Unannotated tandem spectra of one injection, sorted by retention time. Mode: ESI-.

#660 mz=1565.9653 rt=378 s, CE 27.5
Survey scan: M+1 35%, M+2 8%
• 218.104; 23
• 247.518; 24
• 273.567; 22
• 277.202; 25
• 321.662; 22
• 1033.328; 28
• 1205.953; 50
• 1305.958; 58
• 1385.968; 51
• 1405.938; 100

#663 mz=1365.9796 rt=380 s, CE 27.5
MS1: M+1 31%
• 261.826; 61
• 265.149; 63
• 265.911; 80
• 666.972; 69
• 764.546; 73
• 1205.953; 100

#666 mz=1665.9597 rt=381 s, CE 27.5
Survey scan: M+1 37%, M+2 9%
• 163.223; 41
• 282.353; 45
• 341.953; 46
• 362.861; 46
• 591.643; 54
• 714.222; 59
• 943.938; 64
• 1305.939; 100
• 1405.909; 83
• 1505.956; 91

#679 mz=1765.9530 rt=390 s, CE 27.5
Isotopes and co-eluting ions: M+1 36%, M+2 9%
• 255.638; 60
• 340.041; 73
• 377.656; 63
• 448.735; 71
• 686.693; 65
• 738.806; 72
• 796.030; 86
• 861.162; 85
• 1211.440; 93
• 1505.952; 100

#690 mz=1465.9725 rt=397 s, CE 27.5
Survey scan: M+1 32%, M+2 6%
• 636.689; 68
• 906.446; 60
• 921.990; 67
• 1120.876; 56
• 1205.986; 77
• 1305.943; 100

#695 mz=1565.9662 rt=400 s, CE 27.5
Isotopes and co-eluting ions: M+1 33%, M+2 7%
• 178.013; 20
• 190.717; 18
• 194.806; 19
• 390.556; 24
• 438.699; 25
• 462.515; 23
• 682.846; 28
• 1205.957; 40
• 1385.953; 48
• 1405.953; 100

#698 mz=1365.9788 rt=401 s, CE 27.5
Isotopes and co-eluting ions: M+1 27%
• 104.036; 71
• 107.858; 77
• 144.112; 69
• 181.872; 71
• 193.023; 77
• 202.886; 74
• 525.126; 78
• 1205.950; 100

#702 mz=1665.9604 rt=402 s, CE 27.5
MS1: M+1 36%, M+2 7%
• 202.502; 31
• 213.139; 36
• 281.198; 34
• 329.763; 42
• 512.202; 45
• 526.773; 48
• 551.262; 46
• 1043.510; 54
• 1305.986; 100
• 1505.931; 81

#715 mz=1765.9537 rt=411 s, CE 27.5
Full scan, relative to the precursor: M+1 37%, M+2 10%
• 206.374; 42
• 248.957; 38
• 284.115; 42
• 435.546; 47
• 521.357; 50
• 525.582; 51
• 898.102; 65
• 1319.162; 60
• 1322.880; 64
• 1405.980; 100

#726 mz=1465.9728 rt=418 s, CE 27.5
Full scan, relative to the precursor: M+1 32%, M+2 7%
• 106.932; 47
• 344.052; 67
• 474.297; 64
• 723.068; 66
• 1285.952; 84
• 1305.973; 100

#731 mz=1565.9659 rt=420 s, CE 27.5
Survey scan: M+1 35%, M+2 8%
• 171.447; 29
• 220.815; 28
• 242.987; 31
• 248.798; 33
• 273.777; 34
• 290.624; 31
• 357.113; 39
• 474.036; 36
• 1285.957; 58
• 1405.950; 100

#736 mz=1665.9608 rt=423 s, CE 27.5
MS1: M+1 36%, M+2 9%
• 121.894; 52
• 330.736; 67
• 413.104; 78
• 418.597; 81
• 419.593; 83
• 1042.422; 100
• 1074.428; 89

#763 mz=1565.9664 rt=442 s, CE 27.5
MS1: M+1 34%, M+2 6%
• 199.113; 32
• 219.839; 34
• 301.686; 36
• 519.221; 44
• 578.173; 38
• 1205.113; 50
• 1405.945; 100
• 1538.285; 52

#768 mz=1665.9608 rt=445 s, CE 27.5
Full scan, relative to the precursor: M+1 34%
• 134.871; 35
• 159.258; 30
• 162.239; 45
• 182.183; 39
• 210.902; 34
• 329.405; 43
• 463.883; 46
• 536.989; 52
• 1505.957; 100

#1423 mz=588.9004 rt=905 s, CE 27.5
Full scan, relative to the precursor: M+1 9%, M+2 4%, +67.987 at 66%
• 55.928; 28
• 91.974; 100
• 91.980; 36
• 112.987; 34
• 398.676; 30
• 479.858; 30

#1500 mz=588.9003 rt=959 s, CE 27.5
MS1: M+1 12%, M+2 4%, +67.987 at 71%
• 90.016; 31
• 91.974; 100
• 91.979; 39
• 112.987; 68
• 410.308; 40
• 444.102; 42

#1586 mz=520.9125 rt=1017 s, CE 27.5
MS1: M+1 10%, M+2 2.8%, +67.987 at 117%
• 91.973; 100
• 91.979; 51
• 112.987; 87
• 116.974; 45
• 152.064; 41
• 233.212; 44
• 244.835; 46

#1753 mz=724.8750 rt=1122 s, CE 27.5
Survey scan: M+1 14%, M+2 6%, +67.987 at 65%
• 63.095; 41
• 91.972; 100
• 91.978; 91
• 168.953; 45
• 198.249; 46
• 213.946; 54
• 363.782; 46
• 379.186; 54

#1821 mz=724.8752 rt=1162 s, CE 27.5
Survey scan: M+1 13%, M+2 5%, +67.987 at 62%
• 91.974; 100
• 151.912; 39
• 179.148; 36
• 240.781; 32
• 264.226; 32
• 337.283; 34
• 340.033; 36
• 477.202; 37
• 508.197; 35
• 540.371; 40

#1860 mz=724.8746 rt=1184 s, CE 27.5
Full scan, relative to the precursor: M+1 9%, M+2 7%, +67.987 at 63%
• 91.972; 40
• 91.977; 100
• 112.987; 42
• 130.849; 37
• 310.095; 45
• 405.212; 45
• 518.332; 38
• 541.908; 36
• 592.476; 38
• 605.791; 42

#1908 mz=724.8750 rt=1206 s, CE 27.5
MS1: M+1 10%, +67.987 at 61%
• 54.078; 26
• 91.972; 59
• 91.978; 100
• 94.015; 29
• 385.410; 33
• 390.790; 35
• 492.749; 37
• 611.846; 33
• 632.913; 41
• 647.308; 36

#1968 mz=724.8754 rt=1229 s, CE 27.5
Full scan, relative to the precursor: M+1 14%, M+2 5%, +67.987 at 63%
• 74.516; 22
• 91.977; 100
• 93.353; 30
• 135.565; 29
• 137.755; 28
• 203.174; 29
• 264.871; 28

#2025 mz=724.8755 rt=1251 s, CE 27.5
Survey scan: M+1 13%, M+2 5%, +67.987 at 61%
• 91.976; 100
• 100.975; 31
• 121.040; 28
• 123.877; 34
• 155.111; 28
• 240.814; 32
• 258.118; 29

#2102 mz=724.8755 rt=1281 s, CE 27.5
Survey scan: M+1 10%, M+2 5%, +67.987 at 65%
• 91.972; 77
• 91.978; 100
• 183.155; 39
• 236.067; 50
• 412.048; 46
• 548.209; 45
• 558.333; 54

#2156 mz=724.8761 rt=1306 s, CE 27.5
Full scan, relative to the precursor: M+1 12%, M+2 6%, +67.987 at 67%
• 91.974; 100
• 112.988; 37
• 115.102; 25
• 236.983; 27
• 469.303; 34

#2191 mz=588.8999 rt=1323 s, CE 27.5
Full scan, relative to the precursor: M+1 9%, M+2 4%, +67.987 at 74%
• 85.944; 24
• 91.973; 53
• 91.978; 39
• 92.978; 21
• 112.987; 100
• 228.010; 25
• 248.961; 26
• 511.845; 28
• 550.593; 27

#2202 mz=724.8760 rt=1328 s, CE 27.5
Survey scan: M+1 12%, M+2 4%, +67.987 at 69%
• 91.977; 100
• 114.135; 28
• 353.372; 34
• 471.765; 31
• 482.729; 30

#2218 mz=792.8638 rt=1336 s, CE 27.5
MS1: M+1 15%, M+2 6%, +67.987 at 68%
• 91.973; 100
• 91.979; 48
• 112.987; 54
• 248.961; 67
• 286.000; 40
• 453.528; 51
• 510.443; 40

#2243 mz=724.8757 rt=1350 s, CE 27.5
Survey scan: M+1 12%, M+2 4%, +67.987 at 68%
• 56.973; 38
• 58.985; 38
• 90.867; 38
• 91.972; 89
• 91.978; 100
• 364.262; 46
• 573.878; 42
• 646.997; 44

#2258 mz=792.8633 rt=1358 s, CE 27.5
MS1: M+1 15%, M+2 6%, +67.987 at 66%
• 91.974; 100
• 112.987; 45
• 248.961; 38
• 355.943; 35
• 590.409; 30
• 619.960; 32
• 661.002; 31

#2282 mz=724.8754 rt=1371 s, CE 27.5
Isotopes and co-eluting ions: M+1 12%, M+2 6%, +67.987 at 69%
• 54.997; 20
• 85.931; 26
• 91.975; 100
• 112.987; 34
• 115.040; 26
• 193.915; 27
• 248.960; 39
• 269.070; 30
• 698.396; 31
• 705.713; 31

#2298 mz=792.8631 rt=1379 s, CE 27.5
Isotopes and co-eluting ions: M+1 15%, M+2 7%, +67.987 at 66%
• 91.976; 100
• 152.959; 33
• 202.999; 38
• 211.177; 34
• 230.893; 38
• 248.961; 44
• 272.315; 36
• 344.027; 34
• 422.910; 36
• 688.879; 35

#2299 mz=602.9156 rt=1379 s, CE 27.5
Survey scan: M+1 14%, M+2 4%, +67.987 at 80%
• 91.973; 97
• 91.978; 100
• 93.000; 46
• 112.988; 65
• 168.828; 47
• 197.197; 44
• 388.321; 51
• 413.288; 54

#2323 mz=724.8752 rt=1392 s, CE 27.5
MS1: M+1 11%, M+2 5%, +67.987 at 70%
• 86.024; 64
• 91.978; 100
• 112.988; 64
• 134.950; 52
• 248.961; 51
• 396.997; 55
• 444.169; 59

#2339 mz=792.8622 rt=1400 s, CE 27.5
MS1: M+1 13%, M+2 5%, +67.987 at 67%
• 91.976; 100
• 112.987; 82
• 211.790; 35
• 248.962; 61
• 261.978; 37
• 585.430; 39
• 629.143; 37

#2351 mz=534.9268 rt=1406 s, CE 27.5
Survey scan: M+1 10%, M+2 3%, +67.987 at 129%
• 53.468; 28
• 61.519; 37
• 61.839; 38
• 74.779; 38
• 76.954; 34
• 78.607; 42
• 91.974; 100
• 92.569; 37
• 93.260; 40
• 112.987; 87

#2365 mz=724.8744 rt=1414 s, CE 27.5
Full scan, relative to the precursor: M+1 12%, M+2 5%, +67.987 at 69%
• 76.041; 23
• 91.975; 100
• 100.857; 22
• 112.987; 45
• 113.015; 27
• 180.974; 32
• 222.919; 24
• 248.961; 38
• 635.701; 30
• 717.259; 32

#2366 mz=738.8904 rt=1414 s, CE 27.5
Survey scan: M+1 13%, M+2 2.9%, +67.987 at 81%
• 91.977; 100
• 183.820; 29
• 269.740; 32
• 297.706; 28
• 410.708; 33
• 431.191; 33
• 639.718; 30
• 695.599; 34

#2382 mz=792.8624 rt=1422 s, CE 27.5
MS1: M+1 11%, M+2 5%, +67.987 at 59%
• 91.978; 100
• 112.987; 89
• 129.904; 43
• 133.107; 37
• 248.961; 76
• 380.124; 46
• 464.655; 46
• 652.826; 41
• 703.567; 42
• 747.184; 48

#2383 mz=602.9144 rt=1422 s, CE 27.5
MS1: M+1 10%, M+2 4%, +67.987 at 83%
• 51.988; 34
• 83.990; 38
• 91.973; 100
• 91.979; 93
• 112.987; 62
• 234.931; 48
• 362.384; 45
• 433.009; 58
• 543.000; 64

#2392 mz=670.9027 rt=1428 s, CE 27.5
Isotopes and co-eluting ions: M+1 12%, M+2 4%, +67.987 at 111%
• 66.817; 25
• 70.868; 21
• 82.206; 29
• 91.975; 100
• 99.588; 26
• 236.676; 28
• 619.900; 28

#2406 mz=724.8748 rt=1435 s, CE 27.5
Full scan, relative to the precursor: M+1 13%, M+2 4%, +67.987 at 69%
• 91.972; 92
• 91.978; 76
• 112.988; 100
• 180.975; 68
• 248.962; 80
• 392.809; 44

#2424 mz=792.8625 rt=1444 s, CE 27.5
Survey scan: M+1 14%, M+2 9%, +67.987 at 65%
• 91.978; 77
• 112.987; 85
• 131.124; 31
• 225.754; 34
• 234.089; 38
• 248.961; 100
• 788.700; 32

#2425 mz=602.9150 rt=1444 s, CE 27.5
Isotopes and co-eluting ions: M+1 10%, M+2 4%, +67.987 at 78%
• 52.316; 24
• 76.829; 29
• 86.375; 27
• 91.974; 100
• 112.988; 80
• 125.559; 33
• 143.792; 33
• 153.265; 36

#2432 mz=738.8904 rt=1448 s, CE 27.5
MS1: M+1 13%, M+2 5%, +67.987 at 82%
• 59.913; 24
• 91.973; 100
• 151.190; 35
• 180.149; 34
• 248.963; 34
• 425.821; 36

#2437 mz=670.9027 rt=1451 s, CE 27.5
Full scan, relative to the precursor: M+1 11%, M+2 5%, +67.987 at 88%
• 54.023; 42
• 91.972; 99
• 91.978; 100
• 112.988; 81

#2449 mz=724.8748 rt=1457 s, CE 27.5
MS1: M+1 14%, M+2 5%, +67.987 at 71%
• 91.972; 100
• 91.978; 97
• 112.987; 65
• 248.960; 64
• 422.082; 50
• 571.315; 50
• 709.639; 57

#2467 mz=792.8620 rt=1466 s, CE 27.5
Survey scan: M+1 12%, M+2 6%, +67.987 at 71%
• 76.917; 27
• 87.897; 26
• 91.976; 100
• 112.987; 38
• 137.952; 29
• 248.961; 48
• 293.108; 28
• 294.168; 30
• 316.946; 37
• 534.615; 30

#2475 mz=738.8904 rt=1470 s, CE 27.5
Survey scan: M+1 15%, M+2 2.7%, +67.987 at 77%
• 81.037; 53
• 91.972; 100
• 91.978; 92
• 168.025; 53
• 248.961; 57
• 397.847; 59
• 433.092; 58
• 472.230; 54
• 574.753; 59
• 614.432; 66

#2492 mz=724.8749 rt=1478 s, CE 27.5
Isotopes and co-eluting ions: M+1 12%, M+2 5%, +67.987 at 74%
• 91.909; 34
• 91.978; 100
• 112.987; 69
• 198.170; 34
• 206.840; 31
• 244.132; 37
• 248.961; 66
• 460.267; 34
• 508.468; 38
• 679.423; 44

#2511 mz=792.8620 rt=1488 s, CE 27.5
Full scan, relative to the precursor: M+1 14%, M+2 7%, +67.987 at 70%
• 91.973; 99
• 91.979; 69
• 112.987; 82
• 142.088; 42
• 153.133; 45
• 177.890; 43
• 248.960; 100

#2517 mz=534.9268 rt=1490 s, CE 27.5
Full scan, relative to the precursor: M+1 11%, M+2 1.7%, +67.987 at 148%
• 83.099; 55
• 91.977; 100
• 350.745; 60
• 411.407; 61
• 433.363; 67
• 486.548; 69

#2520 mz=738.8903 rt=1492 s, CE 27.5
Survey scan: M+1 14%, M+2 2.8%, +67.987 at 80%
• 91.973; 100
• 112.987; 40
• 156.068; 41
• 279.149; 38

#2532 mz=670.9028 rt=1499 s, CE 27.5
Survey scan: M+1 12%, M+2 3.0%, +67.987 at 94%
• 91.974; 100
• 319.289; 35
• 360.541; 36
• 374.786; 38

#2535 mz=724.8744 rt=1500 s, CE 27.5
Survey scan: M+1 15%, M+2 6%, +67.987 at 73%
• 60.986; 37
• 91.977; 97
• 112.987; 100
• 248.960; 76
• 307.980; 38
• 312.695; 37
• 428.117; 44
• 556.632; 55
• 573.820; 51
• 579.828; 45

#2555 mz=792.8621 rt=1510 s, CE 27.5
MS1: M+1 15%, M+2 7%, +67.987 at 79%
• 91.975; 100
• 112.987; 72
• 159.916; 30
• 180.975; 46
• 248.961; 73
• 302.303; 30
• 316.947; 34
• 373.993; 35
• 467.659; 31
• 765.057; 37

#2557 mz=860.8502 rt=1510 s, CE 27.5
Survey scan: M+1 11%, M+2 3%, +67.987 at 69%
• 91.975; 100
• 93.089; 20
• 112.987; 45
• 145.068; 20
• 191.893; 25
• 248.961; 64
• 468.275; 23

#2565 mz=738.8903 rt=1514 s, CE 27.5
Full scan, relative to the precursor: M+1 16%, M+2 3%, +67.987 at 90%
• 51.924; 27
• 59.992; 28
• 91.973; 100
• 91.979; 59
• 98.128; 29
• 252.275; 46
• 354.709; 34

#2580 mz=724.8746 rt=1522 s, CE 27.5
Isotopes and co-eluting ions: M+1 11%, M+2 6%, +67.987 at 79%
• 91.973; 88
• 91.979; 72
• 112.987; 100
• 179.051; 36
• 180.973; 50
• 195.173; 37
• 241.951; 34
• 248.962; 54
• 509.041; 42
• 601.159; 42

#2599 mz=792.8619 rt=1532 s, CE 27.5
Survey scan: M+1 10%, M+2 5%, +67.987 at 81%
• 91.976; 100
• 112.988; 72
• 112.999; 30
• 136.001; 31
• 248.960; 56
• 528.317; 31
• 680.071; 34

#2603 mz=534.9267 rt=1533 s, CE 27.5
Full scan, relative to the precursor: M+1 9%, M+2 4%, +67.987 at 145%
• 91.974; 100
• 112.987; 39
• 211.254; 36
• 447.198; 35

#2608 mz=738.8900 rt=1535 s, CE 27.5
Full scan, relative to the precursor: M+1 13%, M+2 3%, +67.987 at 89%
• 86.016; 37
• 91.973; 100
• 91.979; 75
• 112.987; 54
• 169.932; 47
• 182.009; 41
• 262.777; 43
• 436.978; 47
• 695.197; 51

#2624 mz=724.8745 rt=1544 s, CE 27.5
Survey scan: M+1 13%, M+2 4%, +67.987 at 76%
• 91.971; 40
• 91.977; 100
• 112.987; 75
• 248.962; 47
• 294.815; 43
• 479.240; 36
• 588.489; 32

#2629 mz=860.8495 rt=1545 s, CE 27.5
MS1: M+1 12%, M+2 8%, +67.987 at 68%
• 91.973; 77
• 91.979; 48
• 112.988; 100
• 138.981; 24
• 248.838; 27
• 248.962; 81
• 335.374; 31
• 572.676; 29

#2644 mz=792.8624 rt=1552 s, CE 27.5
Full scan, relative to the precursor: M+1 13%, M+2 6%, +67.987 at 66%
• 91.976; 100
• 112.987; 45
• 162.192; 22
• 180.976; 22
• 248.962; 48
• 285.046; 24
• 325.747; 23
• 408.864; 23
• 459.287; 21

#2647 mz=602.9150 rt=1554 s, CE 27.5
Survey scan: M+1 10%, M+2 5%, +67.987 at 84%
• 70.590; 26
• 91.976; 100
• 112.987; 40
• 182.581; 30

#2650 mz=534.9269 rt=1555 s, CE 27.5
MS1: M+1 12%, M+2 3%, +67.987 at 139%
• 87.081; 27
• 91.976; 100
• 112.987; 76
• 338.247; 42
• 403.260; 41
• 505.904; 36

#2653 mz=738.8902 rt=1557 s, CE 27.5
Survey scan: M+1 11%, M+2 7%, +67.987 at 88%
• 56.946; 22
• 85.017; 24
• 91.977; 100
• 112.987; 58
• 146.860; 33
• 151.805; 25
• 344.169; 33
• 375.061; 29
• 379.205; 30
• 670.514; 32

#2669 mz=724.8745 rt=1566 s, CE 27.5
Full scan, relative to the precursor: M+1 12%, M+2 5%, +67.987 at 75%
• 72.035; 25
• 91.974; 100
• 91.979; 27
• 112.987; 37
• 248.961; 44
• 272.280; 26
• 316.723; 27
• 515.734; 32

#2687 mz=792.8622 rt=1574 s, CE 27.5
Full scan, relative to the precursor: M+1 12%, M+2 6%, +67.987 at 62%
• 90.000; 28
• 91.005; 24
• 91.977; 100
• 112.987; 55
• 220.049; 23
• 248.962; 45
• 338.059; 25
• 466.905; 26
• 779.020; 28

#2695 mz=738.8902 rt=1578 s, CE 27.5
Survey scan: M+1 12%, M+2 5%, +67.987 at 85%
• 75.004; 51
• 91.972; 70
• 91.978; 100
• 492.502; 66

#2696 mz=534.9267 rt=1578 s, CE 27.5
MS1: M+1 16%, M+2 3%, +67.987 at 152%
• 63.038; 43
• 91.973; 100
• 91.978; 99
• 112.987; 96
• 116.006; 53
• 338.327; 47

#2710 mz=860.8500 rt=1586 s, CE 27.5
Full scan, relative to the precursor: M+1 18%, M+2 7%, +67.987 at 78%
• 81.072; 22
• 91.976; 100
• 112.987; 48
• 173.074; 23
• 248.960; 68
• 349.705; 24
• 515.269; 24

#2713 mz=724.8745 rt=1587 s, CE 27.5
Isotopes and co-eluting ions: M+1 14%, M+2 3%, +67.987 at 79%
• 91.977; 100
• 112.988; 73
• 121.120; 25
• 156.185; 27
• 213.932; 33
• 248.962; 53
• 333.879; 28
• 523.251; 30
• 679.441; 35

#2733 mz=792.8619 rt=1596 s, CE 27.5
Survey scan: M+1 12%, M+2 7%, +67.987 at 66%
• 91.973; 100
• 112.987; 39
• 180.974; 41
• 248.961; 63
• 292.750; 31
• 413.727; 37

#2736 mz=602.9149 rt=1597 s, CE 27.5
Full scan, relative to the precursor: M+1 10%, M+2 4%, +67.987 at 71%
• 73.036; 31
• 91.972; 66
• 91.977; 100
• 112.987; 57
• 119.903; 32
• 273.300; 42

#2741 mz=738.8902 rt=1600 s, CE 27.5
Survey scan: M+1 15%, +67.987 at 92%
• 91.973; 100
• 91.978; 82
• 186.869; 54
• 604.673; 53

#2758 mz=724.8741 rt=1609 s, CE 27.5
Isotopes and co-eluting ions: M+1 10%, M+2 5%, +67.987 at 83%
• 62.022; 28
• 91.973; 100
• 91.979; 62
• 112.987; 79
• 248.960; 51
• 268.098; 35
• 448.460; 40

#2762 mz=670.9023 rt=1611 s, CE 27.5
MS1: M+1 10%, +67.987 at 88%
• 91.974; 100
• 98.089; 27
• 112.987; 43
• 124.032; 25
• 184.903; 32
• 259.928; 26
• 260.016; 33
• 292.187; 32

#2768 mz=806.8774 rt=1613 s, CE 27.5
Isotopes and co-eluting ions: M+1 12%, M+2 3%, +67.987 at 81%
• 59.803; 17
• 61.110; 17
• 66.504; 17
• 70.637; 18
• 81.818; 20
• 91.975; 100
• 112.987; 36
• 248.960; 23

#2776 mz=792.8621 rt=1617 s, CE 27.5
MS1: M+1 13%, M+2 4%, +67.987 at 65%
• 91.973; 77
• 112.987; 100
• 142.003; 28
• 180.975; 40
• 248.961; 72
• 316.948; 35
• 567.140; 34
• 679.309; 37

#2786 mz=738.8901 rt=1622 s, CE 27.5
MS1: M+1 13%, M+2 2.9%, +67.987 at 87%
• 91.974; 100
• 112.987; 52
• 177.051; 43
• 199.869; 43
• 248.962; 56
• 646.451; 50

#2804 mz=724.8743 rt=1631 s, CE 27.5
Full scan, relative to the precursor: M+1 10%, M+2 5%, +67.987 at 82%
• 91.972; 83
• 91.977; 100
• 112.987; 92
• 128.076; 39
• 248.962; 68
• 282.014; 44
• 536.522; 46

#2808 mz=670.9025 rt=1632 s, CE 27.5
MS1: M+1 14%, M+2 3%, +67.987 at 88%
• 51.074; 37
• 65.071; 35
• 91.973; 100
• 108.925; 45
• 112.987; 51
• 151.137; 42
• 270.180; 46
• 331.689; 43

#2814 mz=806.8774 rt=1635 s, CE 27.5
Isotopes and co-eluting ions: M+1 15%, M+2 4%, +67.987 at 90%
• 66.890; 23
• 87.103; 26
• 91.974; 100
• 112.987; 51
• 119.066; 25
• 348.968; 28
• 470.360; 34
• 513.382; 27

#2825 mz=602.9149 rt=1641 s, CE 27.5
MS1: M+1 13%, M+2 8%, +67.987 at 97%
• 55.965; 34
• 72.913; 34
• 91.974; 80
• 91.978; 41
• 112.987; 100
• 542.568; 42

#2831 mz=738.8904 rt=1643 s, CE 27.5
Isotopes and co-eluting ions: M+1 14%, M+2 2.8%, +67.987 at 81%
• 91.971; 48
• 91.977; 100
• 112.987; 49
• 148.813; 32
• 203.157; 27
• 252.981; 32

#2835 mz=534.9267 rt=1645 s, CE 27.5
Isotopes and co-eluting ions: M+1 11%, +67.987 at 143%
• 51.006; 29
• 51.104; 28
• 58.395; 32
• 70.408; 33
• 91.975; 100
• 95.382; 34
• 125.534; 32
• 138.288; 36
• 277.397; 36
• 346.206; 41

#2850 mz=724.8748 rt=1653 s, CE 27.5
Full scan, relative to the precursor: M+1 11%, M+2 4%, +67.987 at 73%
• 73.930; 26
• 76.983; 29
• 91.977; 100
• 112.987; 60
• 146.851; 26
• 159.933; 25
• 248.962; 31
• 379.936; 27
• 404.689; 31

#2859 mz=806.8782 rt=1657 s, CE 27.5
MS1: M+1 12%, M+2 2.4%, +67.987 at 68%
• 56.927; 27
• 74.075; 27
• 91.973; 100
• 91.979; 70
• 112.987; 34
• 248.959; 39
• 659.313; 37

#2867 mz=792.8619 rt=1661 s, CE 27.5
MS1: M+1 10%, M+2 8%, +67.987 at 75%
• 91.973; 100
• 112.987; 76
• 211.108; 36
• 248.961; 49
• 259.805; 28
• 267.071; 28
• 316.950; 35
• 537.453; 34
• 558.870; 30
• 734.121; 35

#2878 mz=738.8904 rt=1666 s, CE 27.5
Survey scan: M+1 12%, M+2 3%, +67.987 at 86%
• 53.407; 27
• 64.203; 23
• 91.977; 100
• 97.351; 31
• 202.229; 27
• 526.129; 33

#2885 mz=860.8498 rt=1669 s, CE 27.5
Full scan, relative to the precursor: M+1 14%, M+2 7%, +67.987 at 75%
• 91.974; 100
• 112.987; 83
• 248.961; 84
• 801.084; 49
• 823.797; 43

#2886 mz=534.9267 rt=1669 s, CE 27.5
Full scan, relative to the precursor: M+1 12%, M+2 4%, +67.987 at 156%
• 62.008; 47
• 77.063; 46
• 91.977; 100
• 112.987; 64
• 138.933; 50
• 189.074; 49
• 255.713; 50
• 261.305; 50

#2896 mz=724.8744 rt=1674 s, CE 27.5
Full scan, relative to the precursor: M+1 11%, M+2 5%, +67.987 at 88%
• 91.977; 100
• 93.861; 33
• 112.987; 92
• 180.974; 45
• 248.960; 54
• 257.939; 45

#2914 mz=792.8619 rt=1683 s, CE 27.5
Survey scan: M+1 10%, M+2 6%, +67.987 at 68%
• 91.972; 67
• 91.978; 63
• 112.987; 100
• 248.960; 54
• 313.284; 34
• 316.950; 35
• 330.195; 35
• 344.724; 33
• 528.385; 33
• 719.242; 33

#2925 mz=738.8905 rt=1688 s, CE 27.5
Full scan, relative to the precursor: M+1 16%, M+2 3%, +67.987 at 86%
• 65.036; 31
• 91.973; 100
• 91.979; 60
• 94.863; 30
• 98.906; 32
• 246.015; 38
• 283.349; 35
• 331.891; 34
• 392.888; 36
• 413.736; 41

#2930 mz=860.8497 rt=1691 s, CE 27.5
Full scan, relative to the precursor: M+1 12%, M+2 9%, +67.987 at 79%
• 76.020; 31
• 91.975; 59
• 112.987; 78
• 180.974; 60
• 186.097; 37
• 248.960; 100
• 316.949; 58
• 338.954; 44
• 346.936; 40
• 829.168; 38

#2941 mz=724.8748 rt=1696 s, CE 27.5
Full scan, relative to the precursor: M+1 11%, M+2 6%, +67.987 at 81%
• 69.098; 37
• 77.963; 41
• 91.978; 100
• 112.987; 60
• 113.921; 47
• 248.960; 73
• 612.596; 59
• 647.839; 54

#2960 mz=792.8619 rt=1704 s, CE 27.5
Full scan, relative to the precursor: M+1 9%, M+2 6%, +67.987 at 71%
• 91.977; 100
• 112.988; 89
• 248.962; 60
• 370.026; 33
• 570.823; 28
• 673.482; 33

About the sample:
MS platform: Thermo Q Exactive Orbitrap
Run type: blank
Data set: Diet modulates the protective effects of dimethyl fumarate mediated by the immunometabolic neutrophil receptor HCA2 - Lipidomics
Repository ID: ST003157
